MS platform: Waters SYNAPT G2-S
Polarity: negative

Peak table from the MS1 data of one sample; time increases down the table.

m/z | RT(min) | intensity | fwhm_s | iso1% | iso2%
228.902 | 10.33 | 2.3e2 | 81 | - | -
142.929 | 10.41 | 4.9e2 | 69 | - | -
432.847 | 10.41 | 4.6e2 | 132 | - | -
748.787 | 10.41 | 3.8e2 | 60 | - | -
600.775 | 10.41 | 2.4e2 | 33 | - | -
324.888 | 10.41 | 2.3e2 | 40 | - | -
303.201 | 10.41 | 1.9e2 | 48 | - | -
224.999 | 10.41 | 1.8e2 | 61 | - | -
674.863 | 10.41 | 1.6e2 | 33 | - | -
236.961 | 10.47 | 5.5e2 | 76 | - | -
584.793 | 10.47 | 5.1e2 | 25 | - | -
656.882 | 10.47 | 4.6e2 | 28 | - | -
594.754 | 10.47 | 3.6e2 | 52 | - | -
183.005 | 10.47 | 2.6e2 | 28 | - | -
192.971 | 10.47 | 1.8e2 | 60 | - | -
652.787 | 10.53 | 6.3e2 | 68 | - | -
202.859 | 10.53 | 3.8e2 | 73 | - | -
184.864 | 10.53 | 3.1e2 | 88 | - | -
183.013 | 10.53 | 2.9e2 | 100 | - | -
469.109 | 10.53 | 2.4e2 | 16 | - | -
250.964 | 10.53 | 2.3e2 | 76 | - | -
448.820 | 10.53 | 1.9e2 | 28 | - | -
333.136 | 10.60 | 1.1e3 | 33 | - | -
746.790 | 10.60 | 6.3e2 | 48 | - | -
365.140 | 10.60 | 5.4e2 | 56 | - | -
296.873 | 10.60 | 3.4e2 | 40 | - | -
806.740 | 10.60 | 3.3e2 | 33 | - | -
198.864 | 10.60 | 3.2e2 | 93 | - | -
129.929 | 10.60 | 2.5e2 | 99 | - | -
714.840 | 10.60 | 2.4e2 | 56 | - | -
233.973 | 10.60 | 2.3e2 | 48 | - | -
197.963 | 10.60 | 1.9e2 | 25 | - | -
195.908 | 10.60 | 1.8e2 | 33 | - | -
474.842 | 10.66 | 5.3e2 | 40 | - | -
824.815 | 10.66 | 2.8e2 | 28 | - | -
263.960 | 10.66 | 2.1e2 | 92 | - | -
670.770 | 10.66 | 2.0e2 | 64 | - | -
280.898 | 10.74 | 6.2e2 | 106 | - | -
239.066 | 10.74 | 3.6e2 | 48 | - | -
401.916 | 10.80 | 3.3e2 | 56 | - | -
